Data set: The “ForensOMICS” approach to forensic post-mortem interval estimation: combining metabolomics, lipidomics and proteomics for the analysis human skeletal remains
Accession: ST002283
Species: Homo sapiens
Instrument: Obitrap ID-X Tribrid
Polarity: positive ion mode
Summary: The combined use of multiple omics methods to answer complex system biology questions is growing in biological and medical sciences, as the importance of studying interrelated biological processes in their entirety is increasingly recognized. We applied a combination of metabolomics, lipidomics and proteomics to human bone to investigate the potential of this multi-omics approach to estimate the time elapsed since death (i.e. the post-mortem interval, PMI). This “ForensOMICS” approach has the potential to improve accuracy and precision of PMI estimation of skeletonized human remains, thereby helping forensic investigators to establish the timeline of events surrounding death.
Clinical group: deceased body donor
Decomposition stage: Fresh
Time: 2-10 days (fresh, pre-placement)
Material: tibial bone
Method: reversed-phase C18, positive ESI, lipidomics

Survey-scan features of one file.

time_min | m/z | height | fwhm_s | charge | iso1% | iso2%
12.64 | 778.547 | 6.1e5 | 5 | - | - | -
12.64 | 607.429 | 5.1e5 | 3 | - | - | -
12.64 | 550.419 | 4.4e5 | 12 | - | - | -
12.64 | 978.847 | 4.2e5 | 8 | - | - | -
12.64 | 466.410 | 4.0e5 | 14 | - | - | -
12.64 | 882.790 | 4.0e5 | 9 | - | - | -
12.64 | 957.787 | 4.0e5 | 10 | - | - | -
12.64 | 884.717 | 3.2e5 | 10 | - | - | -
12.66 | 822.753 | 1.9e6 | 2 | 1 | 56 | -
12.66 | 846.753 | 1.7e6 | 2 | 1 | 60 | -
12.66 | 820.738 | 9.0e5 | 4 | - | - | -
12.66 | 860.768 | 7.5e5 | 4 | 1 | 49 | -
12.66 | 886.784 | 5.4e5 | 6 | 1 | 69 | -
12.66 | 883.714 | 4.8e5 | 8 | - | - | -
12.66 | 880.614 | 3.7e5 | 4 | - | - | -
12.66 | 896.767 | 3.4e5 | 3 | - | - | -
12.66 | 979.848 | 3.2e5 | 13 | - | - | -
12.67 | 810.754 | 1.7e6 | 11 | - | - | -
12.68 | 841.724 | 1.5e6 | 6 | 1 | 64 | -
12.68 | 780.744 | 9.4e5 | 6 | 1 | 55 | 22
12.68 | 869.746 | 6.6e5 | 7 | - | - | -
12.68 | 808.772 | 6.1e5 | 7 | 1 | 44 | -
12.68 | 902.628 | 3.5e5 | 13 | - | - | -
12.68 | 867.811 | 3.3e5 | 6 | - | - | -
12.68 | 519.043 | 3.1e5 | 8 | 3 | 98 | -
12.69 | 894.759 | 1.8e6 | 9 | - | - | -
12.69 | 364.342 | 3.5e5 | 7 | - | - | -
12.71 | 563.068 | 6.9e5 | 10 | - | - | -
12.71 | 578.078 | 4.6e5 | 16 | 3 | 81 | -
12.71 | 568.401 | 4.1e5 | 13 | - | - | -
12.71 | 754.728 | 3.1e5 | 6 | - | - | -
12.71 | 942.847 | 1.8e6 | 7 | 1 | 72 | 37
12.71 | 579.426 | 1.2e6 | 22 | - | - | -
12.71 | 806.759 | 1.2e6 | 8 | 1 | 68 | -
12.71 | 832.774 | 1.1e6 | 7 | 1 | 68 | -
12.71 | 834.788 | 8.1e5 | 5 | 1 | 37 | -
12.71 | 505.390 | 6.9e5 | 17 | - | - | -
12.71 | 895.762 | 6.8e5 | 8 | - | - | -
12.71 | 909.729 | 5.7e5 | 9 | 1 | 55 | 26
12.71 | 919.771 | 5.1e5 | 6 | 1 | 51 | 18
12.71 | 592.419 | 5.0e5 | 9 | - | - | -
12.71 | 901.624 | 4.9e5 | 8 | - | - | -
12.71 | 422.384 | 4.8e5 | 7 | - | - | -
12.71 | 483.376 | 4.6e5 | 20 | - | - | -
12.71 | 464.374 | 4.4e5 | 10 | - | - | -
12.71 | 607.095 | 4.3e5 | 9 | - | - | -
12.71 | 534.052 | 4.1e5 | 5 | - | - | -
12.71 | 570.420 | 3.9e5 | 7 | - | - | -
12.71 | 528.407 | 3.3e5 | 21 | - | - | -
12.71 | 548.503 | 3.3e5 | 12 | - | - | -
12.73 | 884.805 | 5.5e5 | 7 | 1 | 70 | -
12.73 | 378.358 | 4.3e5 | 13 | - | - | -
12.74 | 549.416 | 1.8e6 | 19 | - | - | -
12.74 | 858.790 | 9.1e5 | 8 | 1 | 68 | -
12.74 | 594.445 | 7.2e5 | 19 | - | - | -
12.74 | 860.804 | 6.8e5 | 6 | 1 | 47 | -
12.74 | 902.125 | 6.5e5 | 8 | - | - | -
12.74 | 647.459 | 6.0e5 | 17 | 1 | 53 | -
12.74 | 708.511 | 6.0e5 | 16 | 1 | 54 | -
12.74 | 533.718 | 4.8e5 | 9 | - | - | -
12.74 | 886.819 | 4.5e5 | 7 | 1 | 59 | -
12.74 | 491.374 | 4.4e5 | 19 | - | - | -
12.74 | 592.754 | 4.4e5 | 9 | - | - | -
12.74 | 469.361 | 3.7e5 | 5 | - | - | -
12.74 | 772.614 | 3.6e5 | 25 | - | - | -
12.74 | 760.541 | 3.6e5 | 4 | 1 | 41 | -
12.74 | 568.734 | 3.4e5 | 4 | - | - | -
12.74 | 832.635 | 3.2e5 | 16 | - | - | -
12.74 | 940.830 | 3.1e5 | 10 | 1 | 83 | -
12.75 | 898.784 | 2.0e6 | 2 | 1 | 77 | -
12.75 | 822.753 | 1.6e6 | 2 | 1 | 46 | -
12.75 | 846.753 | 1.2e6 | 2 | 1 | 61 | -
12.79 | 932.776 | 5.1e5 | 5 | - | - | -
12.80 | 510.436 | 3.1e5 | 3 | - | - | -
12.81 | 623.954 | 1.6e6 | 19 | 2 | 47 | -
12.81 | 557.413 | 1.3e6 | 18 | 1 | 29 | -
12.81 | 579.928 | 1.2e6 | 3 | - | - | -
12.81 | 638.471 | 1.0e6 | 15 | - | - | -
12.81 | 880.113 | 8.0e5 | 3 | 1 | 14 | -
12.81 | 539.384 | 7.2e5 | 3 | - | - | -
12.81 | 577.744 | 6.6e5 | 2 | - | - | -
12.81 | 844.085 | 6.3e5 | 20 | 2 | 53 | -
12.81 | 705.012 | 6.2e5 | 3 | - | - | -
12.81 | 602.443 | 5.8e5 | 12 | - | - | -
12.81 | 563.403 | 5.4e5 | 6 | - | - | -
12.81 | 1168.849 | 5.2e5 | 5 | - | - | -
12.81 | 684.561 | 4.9e5 | 3 | - | - | -
12.81 | 524.375 | 4.7e5 | 5 | - | - | -
12.81 | 612.427 | 4.2e5 | 2 | - | - | -
12.81 | 1037.773 | 4.2e5 | 4 | - | - | -
12.81 | 993.747 | 3.8e5 | 6 | - | - | -
12.81 | 539.049 | 3.7e5 | 10 | - | - | -
12.81 | 1125.827 | 3.7e5 | 4 | - | - | -
12.81 | 627.101 | 3.6e5 | 1 | - | - | -
12.81 | 553.725 | 3.5e5 | 16 | 3 | 117 | -
12.81 | 483.878 | 3.4e5 | 3 | - | - | -
12.81 | 616.489 | 3.2e5 | 3 | - | - | -
12.81 | 422.348 | 3.2e5 | 7 | - | - | -
12.81 | 646.499 | 3.2e5 | 2 | - | - | -
12.81 | 673.494 | 3.1e5 | 4 | - | - | -
12.82 | 638.972 | 3.9e5 | 5 | - | - | -
12.82 | 924.749 | 3.8e5 | 4 | - | - | -
12.84 | 898.731 | 4.8e5 | 7 | - | - | -
12.87 | 869.489 | 3.8e5 | 7 | - | - | -
12.87 | 1169.850 | 3.8e5 | 5 | - | - | -
12.89 | 902.921 | 1.8e6 | 9 | 1 | 71 | -
12.89 | 883.761 | 1.3e6 | 12 | - | - | -
12.90 | 902.709 | 1.4e6 | 10 | - | - | -
12.90 | 604.538 | 8.5e5 | 6 | - | - | -
12.90 | 903.904 | 7.2e5 | 9 | - | - | -
12.90 | 826.776 | 6.8e5 | 6 | - | - | -
12.90 | 658.476 | 4.4e5 | 11 | - | - | -
12.90 | 903.163 | 4.0e5 | 3 | - | - | -
12.90 | 837.088 | 3.7e5 | 8 | - | - | -
12.90 | 1081.799 | 3.6e5 | 8 | - | - | -
12.91 | 869.523 | 1.0e6 | 5 | - | - | -
12.91 | 884.169 | 9.8e5 | 5 | - | - | -
12.91 | 910.518 | 6.5e5 | 6 | - | - | -
12.91 | 870.512 | 5.8e5 | 4 | - | - | -
12.91 | 896.209 | 3.9e5 | 5 | - | - | -
12.92 | 947.872 | 3.9e5 | 12 | - | - | -
12.92 | 856.743 | 1.1e6 | 10 | - | - | -
12.92 | 903.713 | 8.9e5 | 6 | 1 | 29 | -
12.93 | 603.535 | 1.6e6 | 7 | - | - | -
12.93 | 814.575 | 9.8e5 | 4 | - | - | -
12.93 | 877.107 | 5.5e5 | 7 | - | - | -
12.93 | 880.613 | 4.3e5 | 13 | - | - | -
12.93 | 391.342 | 3.1e5 | 4 | - | - | -
12.96 | 553.724 | 5.5e5 | 3 | - | - | -
12.97 | 855.740 | 1.7e6 | 9 | - | - | -
12.97 | 865.594 | 4.6e5 | 6 | - | - | -
12.97 | 1096.790 | 3.9e5 | 7 | - | - | -
12.97 | 395.356 | 3.2e5 | 4 | - | - | -
12.98 | 958.873 | 9.7e5 | 8 | 1 | 46 | -
12.98 | 923.744 | 8.0e5 | 6 | - | - | -
12.98 | 910.501 | 7.6e5 | 6 | - | - | -
12.98 | 897.730 | 7.4e5 | 12 | - | - | -
12.98 | 888.111 | 3.8e5 | 3 | - | - | -
12.98 | 975.758 | 3.1e5 | 3 | - | - | -
13.01 | 956.861 | 1.9e6 | 9 | 1 | 64 | -
13.01 | 910.821 | 8.9e5 | 5 | 1 | 58 | -
13.01 | 902.125 | 6.8e5 | 8 | - | - | -
13.01 | 887.608 | 3.3e5 | 8 | - | - | -
13.02 | 924.748 | 4.9e5 | 7 | 1 | 54 | -
13.03 | 884.806 | 1.6e6 | 7 | - | - | -
13.03 | 806.759 | 6.4e5 | 5 | 1 | 55 | -
13.03 | 912.834 | 5.4e5 | 10 | 1 | 54 | -
13.03 | 933.789 | 4.3e5 | 10 | 1 | 77 | 36
13.04 | 872.769 | 1.4e6 | 2 | 1 | 54 | -
13.04 | 898.784 | 1.0e6 | 2 | 1 | 64 | -
13.04 | 822.753 | 7.1e5 | 2 | - | - | -
13.05 | 885.808 | 1.2e6 | 7 | - | - | -
13.05 | 838.785 | 1.1e6 | 6 | 1 | 58 | 20
13.06 | 832.775 | 1.6e6 | 5 | 1 | 58 | -
13.07 | 863.745 | 3.9e5 | 5 | - | - | -
13.10 | 926.816 | 1.7e6 | 2 | 1 | 74 | -
13.10 | 820.739 | 1.7e6 | 2 | - | - | -
13.10 | 879.740 | 1.0e6 | 2 | - | - | -
13.10 | 905.754 | 5.4e5 | 3 | - | - | -
13.10 | 878.640 | 4.8e5 | 17 | - | - | -
13.12 | 982.878 | 6.1e5 | 6 | 1 | 76 | 28
13.12 | 921.857 | 4.3e5 | 9 | - | - | -
13.13 | 895.772 | 2.0e6 | 7 | 1 | 58 | 22
13.13 | 954.848 | 1.6e6 | 6 | 1 | 74 | -
13.13 | 911.745 | 4.4e5 | 6 | 1 | 80 | -
13.15 | 944.863 | 1.8e6 | 8 | 1 | 66 | -
13.15 | 869.756 | 1.2e6 | 5 | 1 | 55 | -
13.15 | 921.787 | 4.1e5 | 7 | 1 | 71 | 40
13.16 | 839.745 | 4.1e5 | 8 | - | - | -
13.17 | 836.802 | 1.5e6 | 7 | 1 | 47 | -
13.17 | 886.821 | 1.5e6 | 8 | - | - | -
13.17 | 813.730 | 3.8e5 | 6 | 1 | 60 | -
13.18 | 915.855 | 3.9e5 | 7 | - | - | -
13.18 | 820.739 | 1.7e6 | 2 | - | - | -
13.18 | 926.816 | 1.6e6 | 2 | 1 | 82 | -
13.18 | 881.755 | 1.3e6 | 2 | - | - | -
13.18 | 863.789 | 1.2e6 | 2 | - | - | -
13.18 | 824.766 | 1.0e6 | 3 | 1 | 31 | -
13.18 | 879.740 | 8.9e5 | 2 | - | - | -
13.18 | 907.771 | 8.7e5 | 2 | - | - | -
13.18 | 905.755 | 6.8e5 | 2 | - | - | -
13.18 | 844.739 | 4.0e5 | 3 | - | - | -
13.18 | 871.761 | 3.3e5 | 11 | - | - | -
13.20 | 782.759 | 6.2e5 | 5 | 1 | 47 | -
13.20 | 914.851 | 5.2e5 | 9 | - | - | -
13.20 | 548.504 | 5.0e5 | 24 | - | - | -
13.21 | 888.835 | 1.5e6 | 6 | 1 | 60 | -
13.21 | 887.824 | 9.5e5 | 7 | - | - | -
13.21 | 865.760 | 3.9e5 | 5 | 1 | 61 | -
13.22 | 862.819 | 1.8e6 | 7 | 1 | 57 | -
13.27 | 510.436 | 3.5e5 | 7 | - | - | -
13.28 | 464.374 | 4.1e5 | 18 | - | - | -
13.31 | 836.087 | 1.9e6 | 9 | 1 | 15 | -
13.31 | 881.753 | 1.8e6 | 2 | - | - | -
13.31 | 864.797 | 1.8e6 | 2 | 1 | 42 | -
13.31 | 907.770 | 1.6e6 | 3 | - | - | -
13.31 | 992.743 | 1.4e6 | 2 | 1 | 38 | -
13.31 | 800.058 | 1.3e6 | 3 | - | - | -
13.31 | 880.112 | 1.2e6 | 2 | 2 | 58 | -
13.31 | 844.083 | 1.1e6 | 2 | - | - | -
13.31 | 822.071 | 1.1e6 | 2 | - | - | -
13.31 | 1036.769 | 1.1e6 | 4 | 1 | 57 | -
13.31 | 860.665 | 1.1e6 | 4 | 1 | 65 | -
13.31 | 734.521 | 1.1e6 | 5 | - | - | -
13.31 | 772.613 | 9.5e5 | 2 | - | - | -
13.31 | 1008.738 | 9.3e5 | 2 | 1 | 41 | -
13.31 | 866.096 | 9.2e5 | 2 | - | - | -
13.31 | 1168.848 | 8.6e5 | 3 | - | - | -
13.31 | 727.025 | 8.2e5 | 3 | - | - | -
13.31 | 1125.824 | 7.7e5 | 2 | - | - | -
13.31 | 592.753 | 7.5e5 | 3 | - | - | -
13.31 | 1096.790 | 7.5e5 | 2 | - | - | -
13.31 | 788.609 | 7.1e5 | 2 | 1 | 56 | -
13.31 | 901.624 | 7.0e5 | 4 | - | - | -
13.31 | 778.546 | 6.9e5 | 3 | - | - | -
13.31 | 820.598 | 6.6e5 | 2 | - | - | -
13.31 | 621.769 | 6.6e5 | 2 | - | - | -
13.31 | 1140.817 | 6.6e5 | 2 | 1 | 56 | -
13.31 | 408.332 | 6.5e5 | 5 | - | - | -
13.31 | 771.051 | 6.5e5 | 4 | - | - | -
13.31 | 580.429 | 6.2e5 | 8 | - | - | -
13.31 | 964.713 | 6.1e5 | 4 | - | - | -
13.31 | 1081.799 | 6.1e5 | 2 | - | - | -
13.31 | 528.406 | 6.0e5 | 3 | - | - | -
13.31 | 923.636 | 5.6e5 | 2 | 2 | 92 | -
13.31 | 598.085 | 5.5e5 | 2 | - | - | -
13.31 | 541.450 | 5.3e5 | 5 | - | - | -
13.31 | 612.760 | 5.3e5 | 2 | - | - | -
13.31 | 572.463 | 5.3e5 | 2 | - | - | -
13.31 | 510.033 | 5.2e5 | 3 | - | - | -
13.31 | 838.781 | 5.1e5 | 2 | - | - | -
13.31 | 728.588 | 4.8e5 | 7 | - | - | -
13.31 | 760.541 | 4.8e5 | 5 | - | - | -
13.31 | 910.123 | 4.7e5 | 3 | - | - | -
13.31 | 943.848 | 4.7e5 | 2 | - | - | -
13.31 | 968.165 | 4.6e5 | 2 | - | - | -
13.31 | 466.374 | 4.6e5 | 7 | - | - | -
13.31 | 791.593 | 4.5e5 | 10 | - | - | -
13.31 | 690.995 | 4.5e5 | 4 | - | - | -
13.31 | 656.530 | 4.4e5 | 2 | - | - | -
13.31 | 735.023 | 4.4e5 | 2 | - | - | -
13.31 | 702.500 | 4.3e5 | 2 | - | - | -
13.31 | 488.358 | 4.2e5 | 2 | - | - | -
13.31 | 497.424 | 4.1e5 | 8 | - | - | -
13.31 | 922.665 | 4.0e5 | 2 | - | - | -
13.31 | 585.476 | 4.0e5 | 6 | - | - | -
13.31 | 660.514 | 4.0e5 | 2 | - | - | -
13.31 | 616.488 | 3.9e5 | 7 | - | - | -
13.31 | 554.426 | 3.7e5 | 6 | - | - | -
13.31 | 583.410 | 3.7e5 | 24 | - | - | -
13.31 | 932.137 | 3.6e5 | 6 | - | - | -
13.31 | 498.399 | 3.5e5 | 4 | - | - | -
13.31 | 624.957 | 3.5e5 | 5 | - | - | -
13.31 | 598.452 | 3.4e5 | 4 | - | - | -
13.31 | 673.493 | 3.4e5 | 5 | - | - | -
13.31 | 646.497 | 3.3e5 | 3 | - | - | -
13.31 | 704.542 | 3.2e5 | 2 | - | - | -
13.31 | 815.076 | 3.2e5 | 9 | - | - | -
13.31 | 629.466 | 3.2e5 | 5 | - | - | -
13.33 | 935.803 | 1.2e6 | 4 | 1 | 55 | 20
13.35 | 927.765 | 3.6e5 | 9 | - | - | -
13.36 | 956.861 | 1.1e6 | 8 | 1 | 84 | -
13.36 | 912.795 | 3.3e5 | 8 | - | - | -
13.37 | 882.830 | 6.7e5 | 5 | - | - | -
13.37 | 921.866 | 6.3e5 | 5 | - | - | -
13.37 | 905.697 | 6.1e5 | 11 | - | - | -
13.37 | 605.550 | 5.7e5 | 4 | 1 | 31 | -
13.37 | 912.548 | 4.7e5 | 5 | - | - | -
13.37 | 897.212 | 4.4e5 | 6 | - | - | -
13.37 | 900.749 | 3.5e5 | 8 | - | - | -
13.37 | 407.337 | 3.1e5 | 11 | - | - | -
13.39 | 913.840 | 3.3e5 | 7 | - | - | -
13.40 | 946.877 | 1.9e6 | 6 | 1 | 62 | 21
13.40 | 911.794 | 1.5e6 | 8 | - | - | -
13.40 | 925.761 | 1.0e6 | 9 | 1 | 75 | -
13.40 | 899.745 | 5.8e5 | 7 | - | - | -
13.40 | 961.893 | 4.6e5 | 9 | - | - | -
13.40 | 936.876 | 4.1e5 | 5 | - | - | -
13.40 | 651.121 | 3.4e5 | 9 | - | - | -
13.42 | 850.783 | 1.8e6 | 4 | 1 | 44 | -
13.42 | 848.769 | 1.5e6 | 4 | - | - | -
13.43 | 872.769 | 9.3e5 | 4 | 1 | 70 | -
13.43 | 846.753 | 5.6e5 | 4 | - | - | -
13.43 | 899.789 | 3.8e5 | 3 | - | - | -
13.44 | 636.446 | 3.9e5 | 4 | - | - | -
13.44 | 524.709 | 3.6e5 | 3 | 3 | 52 | -
13.44 | 469.361 | 3.4e5 | 3 | - | - | -
13.45 | 901.804 | 1.9e6 | 4 | - | - | -
13.45 | 849.772 | 9.9e5 | 6 | - | - | -
13.45 | 928.830 | 7.2e5 | 6 | - | - | -
13.45 | 822.753 | 3.6e5 | 4 | - | - | -
13.49 | 912.837 | 4.6e5 | 6 | - | - | -
13.49 | 938.852 | 3.4e5 | 6 | 1 | 64 | -
13.51 | 860.805 | 1.9e6 | 7 | 1 | 56 | -
13.51 | 834.790 | 8.6e5 | 4 | 1 | 71 | -
13.54 | 898.785 | 1.9e6 | 2 | 1 | 70 | -
13.54 | 822.753 | 1.4e6 | 2 | 1 | 57 | -
13.54 | 846.754 | 1.2e6 | 2 | 1 | 48 | -
13.54 | 926.815 | 9.1e5 | 2 | - | - | -
13.54 | 881.755 | 7.6e5 | 3 | 1 | 50 | -
13.54 | 907.770 | 7.1e5 | 4 | - | - | -
13.54 | 820.738 | 5.3e5 | 2 | - | - | -
13.54 | 879.740 | 5.0e5 | 4 | - | - | -
13.54 | 886.821 | 1.0e6 | 8 | 1 | 73 | -
13.55 | 914.851 | 4.2e5 | 9 | 1 | 69 | -
13.60 | 888.836 | 2.0e6 | 10 | 1 | 76 | -
13.60 | 920.860 | 1.4e6 | 5 | 1 | 45 | 19
13.60 | 946.878 | 8.8e5 | 6 | 1 | 60 | 21
13.61 | 916.867 | 7.6e5 | 9 | - | - | -
13.64 | 850.783 | 1.7e6 | 2 | 1 | 54 | 25
13.64 | 930.846 | 1.3e6 | 2 | 1 | 77 | -
13.64 | 848.769 | 1.3e6 | 2 | 1 | 66 | -
13.64 | 928.830 | 6.6e5 | 2 | 1 | 90 | -
13.64 | 899.788 | 4.5e5 | 3 | - | - | -
13.64 | 881.755 | 4.3e5 | 4 | - | - | -
13.64 | 822.752 | 3.8e5 | 2 | - | - | -
13.65 | 867.776 | 7.2e5 | 6 | 1 | 61 | -
13.66 | 841.761 | 5.8e5 | 4 | 1 | 50 | 21
13.68 | 917.871 | 5.5e5 | 9 | - | - | -
13.68 | 810.790 | 7.8e5 | 5 | 1 | 53 | 18
13.72 | 850.784 | 1.3e6 | 2 | 1 | 49 | -
13.72 | 848.768 | 9.8e5 | 2 | 1 | 57 | -
13.72 | 930.846 | 9.7e5 | 2 | 1 | 80 | -
13.72 | 928.830 | 8.3e5 | 2 | 1 | 65 | -
13.72 | 881.755 | 3.6e5 | 4 | - | - | -
13.79 | 958.879 | 1.6e6 | 5 | 1 | 69 | -
13.79 | 850.783 | 1.5e6 | 2 | 1 | 58 | -
13.79 | 930.846 | 1.4e6 | 2 | 1 | 57 | -
13.79 | 848.769 | 1.3e6 | 2 | 1 | 54 | -
13.79 | 872.769 | 7.9e5 | 2 | 1 | 47 | -
13.79 | 929.834 | 6.6e5 | 3 | - | - | -
13.79 | 898.785 | 6.2e5 | 2 | - | - | -
13.79 | 928.832 | 6.1e5 | 2 | - | - | -
13.79 | 986.909 | 4.8e5 | 6 | 1 | 69 | 49
13.79 | 846.754 | 4.0e5 | 3 | - | - | -
13.79 | 861.669 | 3.9e5 | 5 | - | - | -
13.79 | 822.754 | 3.8e5 | 3 | - | - | -
13.79 | 984.894 | 3.8e5 | 6 | 1 | 69 | -
13.79 | 907.771 | 3.4e5 | 4 | - | - | -
13.79 | 636.446 | 3.1e5 | 9 | - | - | -
13.82 | 937.819 | 4.1e5 | 7 | 1 | 56 | 23
13.83 | 911.803 | 7.3e5 | 6 | 1 | 67 | 26
13.89 | 872.769 | 1.7e6 | 2 | 1 | 68 | -
13.89 | 928.831 | 1.7e6 | 2 | 1 | 68 | -
13.89 | 898.785 | 1.4e6 | 2 | 1 | 48 | -
13.89 | 822.754 | 1.0e6 | 4 | - | - | -
13.89 | 846.753 | 9.3e5 | 3 | - | - | -
13.89 | 926.814 | 5.2e5 | 4 | - | - | -
13.89 | 1096.792 | 4.8e5 | 7 | - | - | -
13.89 | 879.739 | 4.0e5 | 3 | - | - | -
13.89 | 636.446 | 3.9e5 | 6 | - | - | -
13.89 | 824.767 | 3.6e5 | 4 | - | - | -
13.89 | 528.437 | 3.5e5 | 2 | - | - | -
13.89 | 773.538 | 3.2e5 | 4 | - | - | -
13.89 | 484.411 | 3.1e5 | 2 | - | - | -
13.95 | 888.837 | 4.6e5 | 7 | 1 | 73 | -
14.03 | 848.769 | 1.9e6 | 2 | 1 | 59 | -
14.03 | 930.846 | 1.5e6 | 2 | 1 | 68 | -
14.03 | 872.769 | 9.7e5 | 3 | 1 | 59 | -
14.03 | 928.831 | 9.5e5 | 3 | 1 | 82 | -
14.03 | 898.785 | 7.2e5 | 3 | 1 | 62 | -
14.03 | 846.754 | 4.7e5 | 3 | - | - | -
14.03 | 822.754 | 4.5e5 | 2 | - | - | -
14.03 | 862.822 | 3.5e5 | 7 | - | - | -
14.11 | 864.836 | 2.0e6 | 4 | 1 | 61 | -
14.11 | 890.852 | 1.4e6 | 5 | 1 | 70 | -
14.11 | 918.882 | 6.2e5 | 4 | 1 | 57 | -
14.11 | 466.410 | 4.8e5 | 9 | 1 | 24 | -
14.11 | 713.009 | 3.2e5 | 3 | - | - | -
14.12 | 892.865 | 9.9e5 | 4 | 1 | 57 | 15
14.15 | 866.845 | 5.5e5 | 4 | 1 | 28 | -
14.15 | 838.821 | 4.3e5 | 5 | 1 | 59 | -
14.27 | 960.894 | 4.3e5 | 8 | 1 | 64 | -
14.31 | 934.878 | 4.2e5 | 7 | 1 | 68 | -
14.46 | 519.043 | 4.7e5 | 6 | - | - | -
14.50 | 874.785 | 1.6e6 | 2 | 1 | 48 | -
14.50 | 876.800 | 1.6e6 | 2 | 1 | 53 | -
14.50 | 902.815 | 1.1e6 | 2 | 1 | 62 | -
14.50 | 900.801 | 1.0e6 | 2 | 1 | 63 | -
14.50 | 848.769 | 6.2e5 | 2 | 1 | 68 | -
14.50 | 872.769 | 5.1e5 | 2 | 1 | 83 | -
14.50 | 850.783 | 4.1e5 | 2 | 1 | 42 | -
14.50 | 898.785 | 3.4e5 | 2 | - | - | -
14.76 | 848.769 | 4.9e5 | 3 | 1 | 66 | -
14.77 | 874.784 | 1.2e6 | 3 | 1 | 68 | -
14.77 | 876.798 | 1.0e6 | 3 | 1 | 58 | 23
14.77 | 902.815 | 9.7e5 | 3 | 1 | 64 | -
14.77 | 900.799 | 7.8e5 | 3 | 1 | 66 | -
14.77 | 872.769 | 5.4e5 | 3 | 1 | 65 | -
14.78 | 850.783 | 4.3e5 | 3 | - | - | -
